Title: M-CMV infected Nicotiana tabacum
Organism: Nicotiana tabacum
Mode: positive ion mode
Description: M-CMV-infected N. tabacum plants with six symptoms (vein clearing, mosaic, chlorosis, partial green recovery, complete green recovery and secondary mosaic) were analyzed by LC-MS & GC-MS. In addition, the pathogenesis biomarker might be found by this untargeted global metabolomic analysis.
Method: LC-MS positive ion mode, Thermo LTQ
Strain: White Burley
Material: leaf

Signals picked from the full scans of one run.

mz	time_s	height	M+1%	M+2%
575.4	308	1.0e4	-	-
217.1	309	4.3e4	-	-
239.2	309	3.7e4	-	-
335.5	309	3.3e4	36	-
306.3	309	2.4e4	-	-
293.3	309	1.9e4	-	-
352.3	309	1.9e4	-	-
607.7	309	1.8e4	56	-
880.0	309	1.8e4	-	-
454.8	309	1.3e4	-	-
992.9	309	1.1e4	-	-
926.0	309	9.5e3	-	-
340.3	309	4.1e4	-	-
331.4	309	2.9e4	-	-
691.5	309	1.9e4	-	-
905.9	309	9.9e3	-	-
275.3	310	4.4e4	-	-
553.5	310	2.7e4	40	-
443.1	310	2.5e4	25	-
828.6	310	1.6e4	-	-
230.2	310	1.2e4	-	-
256.3	310	1.2e4	-	-
676.8	310	9.1e3	-	-
696.3	310	3.2e4	-	-
780.7	310	1.9e4	42	-
513.4	310	1.4e4	-	-
86.3	311	4.0e4	-	-
367.4	311	1.5e4	-	-
767.6	311	9.7e3	-	-
727.5	311	9.4e3	-	-
457.6	311	9.1e3	-	-
462.3	311	8.9e3	-	-
668.2	311	2.0e4	-	-
635.6	311	1.6e4	-	-
694.3	311	1.5e4	-	-
695.4	311	1.3e4	-	-
238.2	311	1.2e4	-	-
693.6	311	1.0e4	-	-
665.1	311	9.3e3	-	-
699.6	312	5.6e4	-	-
294.2	312	4.6e4	-	-
286.6	312	3.3e4	-	-
369.6	312	2.4e4	-	-
716.4	312	2.4e4	-	-
387.4	312	2.4e4	-	-
721.6	312	1.6e4	-	-
284.3	312	1.3e4	-	-
523.6	312	1.1e4	-	-
610.3	312	1.1e4	-	-
447.4	312	8.9e3	-	-
405.3	312	8.8e3	-	-
489.6	312	3.9e4	-	-
484.2	312	3.8e4	35	-
310.3	312	2.9e4	-	-
368.5	312	2.1e4	-	-
464.5	312	1.5e4	-	-
778.3	312	1.4e4	-	-
623.5	312	9.9e3	-	-
263.3	313	5.5e4	22	-
289.3	313	3.5e4	-	-
249.3	313	3.3e4	-	-
265.3	313	2.9e4	-	-
309.4	313	2.4e4	-	-
755.0	313	1.4e4	-	-
850.6	313	1.0e4	68	-
299.4	313	2.8e4	-	-
271.4	313	2.4e4	-	-
141.1	313	1.8e4	-	-
731.6	313	1.6e4	70	-
260.2	313	1.3e4	-	-
719.6	313	1.0e4	-	-
354.4	313	3.7e4	-	-
981.0	313	3.1e4	74	-
675.6	313	1.9e4	34	-
788.2	313	9.5e3	-	-
879.1	313	8.9e3	-	-
724.3	314	4.4e4	-	-
379.3	314	4.1e4	-	-
376.3	314	3.2e4	-	-
229.2	314	2.4e4	-	-
717.4	314	2.0e4	53	-
381.5	314	1.8e4	-	-
794.6	314	1.6e4	-	-
862.7	314	1.6e4	-	-
720.5	314	1.4e4	-	-
906.2	314	9.4e3	-	-
645.4	315	3.3e4	-	-
321.4	315	3.3e4	-	-
363.3	315	2.2e4	-	-
362.3	315	1.9e4	-	-
461.7	315	1.1e4	-	-
463.7	315	1.1e4	-	-
364.3	315	9.5e3	-	-
768.4	315	5.3e4	-	-
377.3	315	4.4e4	-	-
880.2	315	1.5e4	74	-
943.5	315	1.4e4	-	-
856.6	315	4.7e4	-	-
294.2	315	3.6e4	-	-
959.8	315	1.1e4	-	-
